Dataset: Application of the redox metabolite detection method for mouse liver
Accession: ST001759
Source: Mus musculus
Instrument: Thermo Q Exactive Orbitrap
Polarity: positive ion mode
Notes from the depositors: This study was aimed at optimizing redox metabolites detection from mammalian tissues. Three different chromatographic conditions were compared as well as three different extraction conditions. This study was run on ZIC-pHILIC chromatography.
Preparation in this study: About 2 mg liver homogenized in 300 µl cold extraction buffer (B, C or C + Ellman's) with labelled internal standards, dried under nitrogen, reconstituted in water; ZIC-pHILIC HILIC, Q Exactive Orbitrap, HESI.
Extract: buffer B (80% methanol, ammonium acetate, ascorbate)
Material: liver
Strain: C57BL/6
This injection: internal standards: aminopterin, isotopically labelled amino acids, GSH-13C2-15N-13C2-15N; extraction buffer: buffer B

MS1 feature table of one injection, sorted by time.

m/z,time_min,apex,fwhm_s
296.918,19.68,6.8e4,41
592.828,19.68,5.9e4,30
531.816,19.68,3.6e4,21
317.191,19.68,2.8e4,54
620.436,19.68,2.7e4,14
551.813,19.68,2.0e4,23
764.737,19.70,4.8e4,21
418.871,19.70,4.6e4,39
478.838,19.70,3.3e4,36
782.774,19.70,3.3e4,27
524.836,19.70,2.7e4,32
485.828,19.70,2.1e4,18
358.892,19.73,8.7e4,36
570.846,19.73,5.6e4,29
378.879,19.73,5.4e4,36
541.818,19.73,3.8e4,14
804.756,19.73,3.3e4,24
798.712,19.73,2.8e4,29
826.737,19.73,2.7e4,21
602.783,19.73,2.2e4,11
147.169,19.73,2.0e4,57
150.091,19.73,1.9e4,35
314.902,19.75,1.3e5,35
139.018,19.75,4.9e4,9
720.774,19.75,3.9e4,32
692.749,19.75,3.6e4,32
212.033,19.75,2.7e4,41
632.846,19.75,2.5e4,27
121.101,19.75,2.4e4,78
637.779,19.75,2.1e4,9
194.154,19.75,2.1e4,35
196.105,19.75,1.9e4,17
208.938,19.78,1.7e5,39
316.188,19.78,1.2e5,51
652.757,19.78,7.6e4,35
636.794,19.78,7.5e4,30
203.053,19.78,6.7e4,15
614.810,19.78,6.4e4,29
319.150,19.78,6.1e4,9
354.895,19.78,6.0e4,27
235.921,19.78,3.2e4,45
698.765,19.78,3.1e4,33
215.125,19.78,2.4e4,27
327.078,19.78,2.4e4,15
339.131,19.78,2.4e4,15
212.165,19.78,2.1e4,15
231.159,19.78,2.1e4,12
166.098,19.78,2.0e4,27
508.847,19.80,6.1e4,36
486.864,19.80,5.1e4,30
98.984,19.80,3.9e4,30
584.800,19.80,3.5e4,14
177.141,19.83,6.9e4,44
654.829,19.83,4.2e4,29
275.913,19.83,3.5e4,41
128.949,19.83,3.3e4,24
157.084,19.83,3.2e4,51
251.070,19.83,2.2e4,26
352.900,19.85,4.8e4,36
378.905,19.85,4.4e4,41
398.885,19.85,3.7e4,33
444.850,19.85,2.5e4,47
188.129,19.85,2.4e4,97
742.754,19.85,2.1e4,27
177.157,19.88,6.2e4,17
206.943,19.88,4.6e4,48
143.154,19.88,2.9e4,89
736.740,19.88,2.4e4,26
168.138,19.90,2.5e4,33
273.167,19.93,4.1e4,54
464.373,19.93,2.2e4,35
500.818,19.93,2.1e4,14
127.087,19.93,2.1e4,15
532.384,19.93,2.0e4,27
502.812,19.95,5.1e4,12
568.784,19.95,4.2e4,18
562.767,19.95,3.6e4,14
84.911,19.95,3.1e4,44
273.960,19.95,2.6e4,12
120.972,19.95,2.4e4,18
674.747,19.95,2.3e4,6
155.070,19.95,2.3e4,27
160.181,19.95,2.2e4,21
133.101,19.95,2.2e4,20
183.138,19.95,1.9e4,12
396.848,19.98,1.1e5,14
462.820,19.98,7.9e4,12
268.902,19.98,3.3e4,11
330.876,19.98,3.2e4,11
436.840,19.98,2.7e4,9
252.890,19.98,2.6e4,12
440.838,19.98,2.1e4,15
356.856,20.00,1.3e5,17
324.860,20.00,6.3e4,14
390.831,20.00,3.5e4,14
430.823,20.00,3.5e4,15
174.113,20.00,2.4e4,17
223.064,20.00,2.1e4,14
179.128,20.00,2.0e4,29
334.873,20.03,4.2e4,17
